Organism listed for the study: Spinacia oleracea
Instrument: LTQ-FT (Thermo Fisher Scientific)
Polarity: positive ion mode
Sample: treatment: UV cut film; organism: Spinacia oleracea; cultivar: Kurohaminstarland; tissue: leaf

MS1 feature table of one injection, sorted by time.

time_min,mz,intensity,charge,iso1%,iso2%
36.15,691.030,1.1e4,-,-,-
36.19,308.001,1.4e4,-,-,-
36.19,733.381,1.0e4,-,-,-
36.19,404.697,9.4e3,-,-,-
36.19,617.421,8.2e3,-,-,-
36.22,614.274,2.3e4,-,-,-
36.22,552.848,2.0e4,-,-,-
36.22,225.796,1.6e4,3,43,-
36.22,368.569,1.1e4,-,-,-
36.25,699.358,1.8e4,1,46,-
36.25,789.760,1.6e4,-,-,-
36.25,338.693,1.5e4,-,-,-
36.25,1382.045,1.2e4,-,-,-
36.25,921.383,1.1e4,-,-,-
36.29,353.269,3.2e4,1,23,-
36.29,1285.652,3.0e4,1,84,27
36.29,1485.771,3.0e4,1,74,-
36.29,1335.738,2.2e4,1,54,-
36.29,691.058,2.2e4,-,-,-
36.29,1148.602,1.8e4,2,140,-
36.29,789.775,1.8e4,-,-,-
36.29,394.897,1.6e4,-,-,-
36.29,809.368,1.6e4,-,-,-
36.29,502.592,1.5e4,-,-,-
36.29,610.213,1.4e4,1,35,97
36.29,715.332,1.4e4,-,-,-
36.29,425.272,1.4e4,-,-,-
36.29,921.399,1.4e4,-,-,-
36.29,460.709,1.4e4,-,-,-
36.29,736.414,1.2e4,-,-,-
36.29,1105.671,1.2e4,-,-,-
36.29,1026.486,1.0e4,-,-,-
36.29,747.430,9.4e3,-,-,-
36.32,1132.744,1.4e4,-,-,-
36.32,378.030,8.9e3,-,-,-
36.39,552.856,1.0e4,-,-,-
36.46,840.403,2.6e4,1,46,14
36.46,309.998,1.6e4,-,-,-
36.46,368.572,8.9e3,-,-,-
36.49,249.206,1.7e4,1,20,-
36.49,266.233,1.7e4,-,-,-
36.49,508.341,1.6e4,-,-,-
36.53,691.074,1.5e4,-,-,-
36.53,394.906,7.9e3,-,-,-
36.57,621.354,1.1e4,-,-,-
36.60,350.117,2.4e4,-,-,-
36.60,404.207,1.9e4,-,-,-
36.60,766.206,1.2e4,1,66,-
36.60,995.457,8.4e3,1,80,-
36.63,541.282,2.5e4,-,-,-
36.67,236.184,2.2e4,-,-,-
36.73,460.699,8.1e3,-,-,-
36.76,798.465,8.9e3,-,-,-
36.79,381.036,1.2e4,-,-,-
36.85,1095.567,1.9e4,1,86,-
36.85,1105.653,1.3e4,-,-,-
36.85,325.238,1.1e4,-,-,-
36.85,836.402,9.8e3,-,-,-
36.85,745.503,8.1e3,-,-,-
36.88,614.263,2.0e4,-,-,-
36.88,1180.687,1.8e4,-,-,-
36.88,368.563,1.2e4,-,-,-
36.91,1163.660,2.4e4,-,-,-
36.91,236.184,2.4e4,-,-,-
36.91,699.358,2.3e4,1,42,-
36.91,225.796,2.0e4,3,48,-
36.91,552.840,2.0e4,-,-,-
36.91,394.889,1.8e4,-,-,-
36.91,309.998,1.6e4,-,-,-
36.91,1104.709,8.1e3,-,-,-
36.94,614.247,2.9e4,-,-,-
36.94,552.823,2.7e4,-,-,-
36.94,253.082,2.7e4,-,-,-
36.94,789.748,2.5e4,-,-,-
36.94,394.879,2.2e4,-,-,-
36.94,460.689,2.0e4,-,-,-
36.94,502.570,2.0e4,-,-,-
36.94,425.253,1.8e4,-,-,-
36.94,338.693,1.7e4,2,34,-
36.94,747.429,1.7e4,-,-,-
36.94,1026.487,1.5e4,-,-,-
36.94,368.553,1.3e4,-,-,-
36.94,345.520,1.1e4,-,-,-
36.94,1054.406,1.1e4,-,-,-
36.94,766.070,1.0e4,-,-,-
36.94,1353.661,8.4e3,-,-,-
36.94,347.200,8.0e3,-,-,-
36.97,425.241,3.1e4,-,-,-
36.97,736.413,2.9e4,-,-,-
36.97,715.332,2.5e4,1,43,-
36.97,861.361,2.3e4,1,57,-
36.97,253.090,1.8e4,-,-,-
36.97,694.381,1.8e4,1,31,-
36.97,839.430,1.7e4,-,-,-
36.97,1052.410,1.3e4,-,-,-
36.97,704.336,9.4e3,-,-,-
37.00,552.845,3.0e4,-,-,-
37.00,1148.603,2.8e4,2,94,-
37.00,394.892,2.5e4,-,-,-
37.00,425.267,2.5e4,-,-,-
37.00,502.589,2.4e4,-,-,-
37.00,921.394,2.3e4,-,-,-
37.00,460.705,1.8e4,-,-,-
37.00,368.567,1.6e4,-,-,-
37.00,394.899,1.4e4,-,-,-
37.00,552.861,1.3e4,-,-,-
37.00,345.529,1.1e4,-,-,-
37.00,502.599,1.1e4,-,-,-
37.00,761.445,9.9e3,-,-,-
37.00,962.791,8.7e3,-,-,-
37.00,325.205,8.5e3,-,-,-
37.03,552.833,3.1e4,-,-,-
37.03,789.758,3.1e4,-,-,-
37.03,394.885,2.8e4,-,-,-
37.03,502.579,2.6e4,-,-,-
37.03,253.089,2.4e4,-,-,-
37.03,460.699,2.3e4,-,-,-
37.03,425.259,2.3e4,-,-,-
37.03,1382.029,2.3e4,-,-,-
37.03,921.370,2.2e4,-,-,-
37.03,1105.637,2.1e4,-,-,-
37.03,253.080,1.6e4,-,-,-
37.03,368.558,1.6e4,-,-,-
37.03,345.525,1.0e4,-,-,-
37.03,766.404,1.0e4,-,-,-
37.03,325.200,8.6e3,-,-,-
37.06,126.544,1.5e4,-,-,-
37.06,1141.662,1.1e4,-,-,-
37.09,614.245,2.8e4,-,-,-
37.09,691.022,2.7e4,-,-,-
37.09,394.875,2.0e4,-,-,-
37.09,502.566,1.7e4,-,-,-
37.09,368.550,1.3e4,-,-,-
37.11,350.117,2.4e4,-,-,-
37.11,502.554,1.3e4,-,-,-
37.11,460.675,1.2e4,-,-,-
37.14,308.001,1.5e4,-,-,-
37.22,789.735,1.9e4,-,-,-
37.22,394.873,1.0e4,-,-,-
37.28,963.046,1.3e4,2,118,-
37.28,552.806,9.9e3,-,-,-
37.31,469.354,2.5e4,-,-,-
37.31,541.282,2.2e4,-,-,-
37.31,963.296,1.8e4,2,63,-
37.31,614.275,1.6e4,-,-,-
37.31,812.420,1.0e4,-,-,-
37.31,502.592,9.9e3,-,-,-
37.40,614.264,1.8e4,-,-,-
37.40,789.761,1.4e4,-,-,-
37.40,962.564,1.2e4,-,-,-
37.40,425.264,1.2e4,-,-,-
37.40,378.030,8.4e3,-,-,-
37.43,599.411,2.9e4,1,44,10
37.43,691.044,1.8e4,-,-,-
37.43,552.839,1.6e4,-,-,-
37.43,394.888,1.3e4,-,-,-
37.43,502.583,1.2e4,-,-,-
37.43,1095.568,1.2e4,1,71,-
37.43,921.383,1.1e4,-,-,-
37.43,1105.647,1.0e4,-,-,-
37.43,1382.043,1.0e4,-,-,-
37.43,325.238,8.3e3,-,-,-
37.45,425.258,9.1e3,-,-,-
37.49,780.556,2.0e4,-,-,-
37.49,460.701,9.8e3,-,-,-
37.52,963.297,1.2e4,-,-,-
37.55,789.745,1.3e4,-,-,-
37.55,253.086,1.1e4,-,-,-
37.61,691.021,1.7e4,-,-,-
37.61,614.247,1.7e4,-,-,-
37.61,552.824,1.5e4,-,-,-
37.61,309.998,1.3e4,-,-,-
37.61,381.036,1.2e4,-,-,-
37.61,425.253,1.1e4,-,-,-
37.61,426.262,1.1e4,-,-,-
37.61,460.689,8.8e3,-,-,-
37.64,364.321,2.6e4,-,-,-
37.64,614.228,1.5e4,-,-,-
37.64,921.353,9.3e3,-,-,-
37.64,382.030,8.5e3,-,-,-
37.67,615.405,1.8e4,1,46,-
37.67,691.002,1.5e4,-,-,-
37.67,552.805,1.3e4,-,-,-
37.67,789.713,1.2e4,-,-,-
37.67,502.551,9.2e3,-,-,-
37.67,1381.978,8.7e3,-,-,-
37.67,1105.583,8.4e3,-,-,-
37.70,551.353,1.5e4,1,30,-
37.70,552.815,1.2e4,-,-,-
37.70,394.871,8.5e3,-,-,-
37.70,502.560,8.1e3,-,-,-
37.76,824.409,1.8e4,1,58,15
37.79,309.998,1.6e4,1,12,-
37.79,425.237,1.0e4,-,-,-
37.79,460.672,9.3e3,-,-,-
37.79,921.326,8.3e3,-,-,-
37.88,541.282,2.5e4,-,-,-
37.88,308.001,1.5e4,-,-,-
37.88,394.865,1.0e4,-,-,-
37.94,789.733,1.1e4,-,-,-
